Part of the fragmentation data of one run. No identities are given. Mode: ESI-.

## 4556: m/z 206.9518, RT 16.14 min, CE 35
below 20%: 74.9926 / 132.9832
above 20% of base peak: 206.9518

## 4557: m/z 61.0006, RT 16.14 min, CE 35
above 20% of base peak: 60.9919

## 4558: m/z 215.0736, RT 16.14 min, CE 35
below 20%: 65.9570 / 92.0494 / 93.0527 / 132.9831 / 138.0386 / 142.9966 / 143.9998 / 144.0081 / 147.0998 / 148.9610 / 149.1156 / 174.9404
above 20% of base peak: 66.9649 / 215.0737

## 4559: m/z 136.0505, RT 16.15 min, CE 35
below 20%: 67.0290 / 68.0129 / 75.9934 / 81.0447 / 89.8912 / 95.0241 / 97.9998 / 133.9845
above 20% of base peak: 65.0134 / 96.0318 / 106.0400 / 109.0397 / 118.0400 / 136.0507

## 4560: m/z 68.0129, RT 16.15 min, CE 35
below 20%: 65.9974
above 20% of base peak: 50.0024 / 68.0130

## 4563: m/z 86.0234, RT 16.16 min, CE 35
below 20%: 54.0098 / 63.9335 / 63.9718
above 20% of base peak: 86.0235

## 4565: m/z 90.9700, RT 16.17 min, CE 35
below 20%: 50.0024 / 63.8945 / 74.9895 / 86.9420 / 88.1193
above 20% of base peak: 90.9701

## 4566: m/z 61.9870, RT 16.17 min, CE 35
above 20% of base peak: 61.9871 / 61.9952

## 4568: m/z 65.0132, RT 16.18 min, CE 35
below 20%: 64.0055 / 64.9690
above 20% of base peak: 65.0133

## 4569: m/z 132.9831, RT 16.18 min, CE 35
below 20%: 65.0133 / 67.0289 / 74.9925 / 91.0289 / 92.0321 / 93.0001 / 105.0445 / 106.0398
above 20% of base peak: 132.9832

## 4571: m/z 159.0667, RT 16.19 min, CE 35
below 20%: 91.0289 / 93.0528 / 118.9410 / 119.0476 / 132.9833 / 135.9819
above 20% of base peak: 65.0133 / 74.9926 / 76.9902 / 78.9177 / 106.0399 / 118.0399 / 132.0556 / 159.0667

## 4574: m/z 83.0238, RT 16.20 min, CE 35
below 20%: 56.0004 / 65.0133 / 65.9973
above 20% of base peak: 83.0238

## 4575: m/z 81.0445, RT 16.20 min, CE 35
below 20%: 64.0181 / 65.0133
above 20% of base peak: 81.0446

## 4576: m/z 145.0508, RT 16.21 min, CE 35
below 20%: 51.0112 / 56.9033 / 64.0180 / 65.0133 / 77.0134 / 79.9442 / 91.0292 / 100.9247
above 20% of base peak: 118.0399 / 145.0511

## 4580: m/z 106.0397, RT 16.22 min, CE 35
below 20%: 64.0180 / 65.0133
above 20% of base peak: 106.0398

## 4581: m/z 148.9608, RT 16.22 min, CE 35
below 20%: 65.0133 / 65.9974 / 75.9933 / 76.9968 / 90.9702 / 106.0398 / 121.0509
above 20% of base peak: 74.9925 / 148.9608

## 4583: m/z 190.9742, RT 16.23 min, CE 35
below 20%: 74.9925 / 90.9701 / 108.0555 / 132.9833 / 134.9806 / 150.9584 / 164.9386
above 20% of base peak: 190.9742

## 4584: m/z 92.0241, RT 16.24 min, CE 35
below 20%: 50.0024 / 51.0057 / 63.9004 / 64.0179 / 75.9890 / 82.0034
above 20% of base peak: 65.0133 / 92.0241

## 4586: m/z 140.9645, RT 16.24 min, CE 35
below 20%: 63.9612 / 75.9935 / 114.0085 / 140.9647
above 20% of base peak: 74.9926

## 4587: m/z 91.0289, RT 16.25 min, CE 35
below 20%: 50.9569 / 52.9222 / 55.0202 / 64.0180 / 72.8988 / 72.9620 / 72.9698
above 20% of base peak: 50.0024 / 74.9895 / 91.0289

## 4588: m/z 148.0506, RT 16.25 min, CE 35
below 20%: 65.0133 / 65.9974 / 79.0287 / 87.0870 / 92.0492 / 105.0446 / 106.0398 / 121.0395 / 146.0968
above 20% of base peak: 74.9926 / 148.0506

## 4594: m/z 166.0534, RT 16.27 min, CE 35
below 20%: 74.9927 / 80.9639 / 81.0446 / 82.0399 / 83.0239 / 83.0432 / 90.0085 / 97.0395 / 123.0554 / 124.0505 / 125.0349 / 150.0075
above 20% of base peak: 79.9561 / 166.0536

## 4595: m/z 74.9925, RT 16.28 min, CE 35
above 20% of base peak: 74.9926

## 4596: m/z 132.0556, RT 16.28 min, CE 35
below 20%: 50.0024 / 58.0287 / 64.0180 / 65.0133 / 74.9926 / 77.0132 / 90.0337 / 93.0001 / 106.0397
above 20% of base peak: 67.0289 / 81.0446 / 91.0289 / 105.0446 / 132.0556

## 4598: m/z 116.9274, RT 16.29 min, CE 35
below 20%: 59.0126 / 73.0282 / 90.0086
above 20% of base peak: 99.9246 / 116.9274

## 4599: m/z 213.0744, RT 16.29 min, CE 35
below 20%: 63.9612 / 65.9684 / 92.0493 / 93.0527 / 136.0428 / 137.0462 / 141.0006 / 142.0042 / 147.0999 / 148.1123 / 149.1155 / 157.0154
above 20% of base peak: 64.9690 / 213.0780

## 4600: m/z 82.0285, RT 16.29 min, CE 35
below 20%: 64.0181 / 65.0134 / 65.9972 / 66.0085 / 66.0166
above 20% of base peak: 82.0286

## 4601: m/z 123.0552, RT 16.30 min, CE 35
below 20%: 58.0286 / 62.9293 / 64.0180 / 65.0133 / 68.0131 / 79.0290 / 79.0971 / 95.0602 / 96.0443 / 109.9729 / 112.0847
above 20% of base peak: 81.0446 / 82.0286 / 123.0552

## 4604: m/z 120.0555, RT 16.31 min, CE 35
below 20%: 55.0019 / 55.9108 / 61.9871 / 65.0133 / 65.9973 / 78.8756 / 79.0289 / 94.9917 / 98.8762
above 20% of base peak: 120.0555

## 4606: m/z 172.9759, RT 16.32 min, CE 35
below 20%: 65.0133 / 67.0289 / 90.9701 / 91.0289 / 119.0240 / 130.0398 / 132.0557 / 133.9842 / 146.0349 / 154.9468 / 154.9588
above 20% of base peak: 74.9926 / 132.9833 / 172.9760

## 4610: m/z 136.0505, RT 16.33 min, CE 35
below 20%: 64.0181 / 73.0084 / 73.0442 / 94.0397 / 95.0238 / 99.9870
above 20% of base peak: 65.0133 / 65.9973 / 67.0290 / 96.0318 / 106.0399 / 109.0396 / 118.0400 / 136.0506

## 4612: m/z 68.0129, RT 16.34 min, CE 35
below 20%: 65.9974
above 20% of base peak: 50.0024 / 68.0130

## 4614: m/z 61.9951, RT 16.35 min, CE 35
below 20%: 60.9919
above 20% of base peak: 61.9872 / 61.9952

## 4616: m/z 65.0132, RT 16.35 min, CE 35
below 20%: 64.0055 / 64.9691
above 20% of base peak: 65.0133

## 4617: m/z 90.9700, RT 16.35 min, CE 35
below 20%: 50.0024 / 55.0544 / 59.9661 / 64.0180 / 74.9895 / 76.0012
above 20% of base peak: 90.9701

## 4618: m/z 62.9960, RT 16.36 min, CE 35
below 20%: 60.9919
above 20% of base peak: 62.9961

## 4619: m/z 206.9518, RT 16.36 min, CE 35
below 20%: 74.9926 / 132.9833 / 188.9414
above 20% of base peak: 206.9518

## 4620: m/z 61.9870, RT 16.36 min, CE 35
below 20%: 60.9919
above 20% of base peak: 61.9871 / 61.9952

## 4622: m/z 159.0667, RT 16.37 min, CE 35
below 20%: 76.9901 / 91.0289 / 93.0526 / 116.0242 / 118.9408 / 135.9816
above 20% of base peak: 65.0133 / 74.9926 / 78.9176 / 106.0398 / 118.0399 / 119.0478 / 132.0556 / 159.0667

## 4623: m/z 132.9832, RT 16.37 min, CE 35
below 20%: 65.0133 / 67.0288 / 74.9926 / 82.0398 / 91.0290 / 92.0242 / 92.0322 / 93.0001 / 106.0399
above 20% of base peak: 132.9833

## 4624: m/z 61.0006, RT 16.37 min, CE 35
above 20% of base peak: 60.9919

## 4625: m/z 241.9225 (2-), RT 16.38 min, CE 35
below 20%: 175.9742 / 203.8669 / 224.9427 / 228.9452 / 250.9402 / 302.0359 / 330.9367
above 20% of base peak: 74.9926 / 215.9440 / 216.4442 / 216.4559 / 228.9334 / 229.4335 / 241.9228

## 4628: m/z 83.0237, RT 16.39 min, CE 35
below 20%: 56.0004 / 65.0133 / 65.9972
above 20% of base peak: 83.0238

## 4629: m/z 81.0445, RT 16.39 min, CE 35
below 20%: 64.0180 / 65.0133
above 20% of base peak: 81.0446

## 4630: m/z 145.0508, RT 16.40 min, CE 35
below 20%: 56.0295 / 64.0179 / 65.0132 / 73.0066 / 77.0132 / 78.9875 / 100.9246 / 103.8472 / 105.0315
above 20% of base peak: 118.0399 / 145.0510

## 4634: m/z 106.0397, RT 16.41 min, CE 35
below 20%: 51.9179 / 60.0393 / 64.0181 / 65.0133 / 99.0228
above 20% of base peak: 106.0399

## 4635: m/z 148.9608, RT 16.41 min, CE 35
below 20%: 65.0132 / 75.9932 / 90.9700 / 106.0399 / 122.0349
above 20% of base peak: 74.9926 / 148.9609

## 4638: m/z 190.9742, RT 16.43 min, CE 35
below 20%: 74.9926 / 90.9701 / 108.0555 / 132.9833 / 134.9809 / 150.9585 / 164.9386 / 172.9635
above 20% of base peak: 190.9742

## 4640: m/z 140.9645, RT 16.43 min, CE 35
below 20%: 63.9612 / 75.9933 / 140.9648
above 20% of base peak: 74.9926

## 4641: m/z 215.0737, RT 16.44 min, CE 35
below 20%: 65.9570 / 74.9926 / 93.0527 / 138.0386 / 142.9965 / 143.9998 / 144.0081 / 147.0999 / 149.1156 / 174.9404 / 192.9513
above 20% of base peak: 66.9649 / 148.9610 / 215.0737

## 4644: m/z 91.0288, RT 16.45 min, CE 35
below 20%: 64.0181 / 65.0134 / 70.0965 / 72.8753 / 87.0742 / 87.9410
above 20% of base peak: 50.0024 / 74.9896 / 91.0290

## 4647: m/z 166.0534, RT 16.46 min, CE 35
below 20%: 65.0133 / 74.9925 / 80.9638 / 81.0445 / 82.0284 / 82.0398 / 97.0395 / 124.0505 / 124.0867 / 126.9308 / 136.0511 / 139.0503
above 20% of base peak: 79.9561 / 166.0535

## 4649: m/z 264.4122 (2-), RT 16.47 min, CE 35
above 20% of base peak: 202.9478 / 215.9373 / 216.4374 / 224.9423 / 225.4429 / 237.9322 / 238.4326 / 238.9316 / 250.9226 / 251.4230 / 251.9219 / 260.4277 / 290.9220 / 308.9326

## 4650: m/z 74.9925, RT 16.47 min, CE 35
above 20% of base peak: 74.9926

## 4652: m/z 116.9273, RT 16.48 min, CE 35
below 20%: 57.0333 / 59.0126 / 73.0282 / 90.0085
above 20% of base peak: 99.9246 / 116.9274

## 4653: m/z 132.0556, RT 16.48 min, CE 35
below 20%: 50.0024 / 58.0286 / 59.0128 / 64.0180 / 65.0133 / 74.9926 / 77.0132 / 81.0446 / 90.0337 / 93.0000
above 20% of base peak: 67.0289 / 91.0289 / 105.0446 / 132.0556

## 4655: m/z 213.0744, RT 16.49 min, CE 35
below 20%: 63.9612 / 92.0493 / 93.0527 / 136.0428 / 137.0464 / 141.0006 / 142.0041 / 147.0999 / 148.1123 / 149.1156 / 156.0117 / 157.0154
above 20% of base peak: 64.9690 / 213.0780

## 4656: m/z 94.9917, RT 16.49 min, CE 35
below 20%: 68.0129
above 20% of base peak: 76.9688 / 94.9918

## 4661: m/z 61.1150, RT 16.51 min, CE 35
above 20% of base peak: 60.9919

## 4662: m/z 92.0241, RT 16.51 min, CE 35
below 20%: 50.0024 / 51.0057 / 61.9940 / 62.0370 / 74.9896 / 82.8847
above 20% of base peak: 65.0133 / 92.0242

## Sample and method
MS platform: Q Exactive
Sample: run type: blank; method: HILIC negative mode DDA
Project: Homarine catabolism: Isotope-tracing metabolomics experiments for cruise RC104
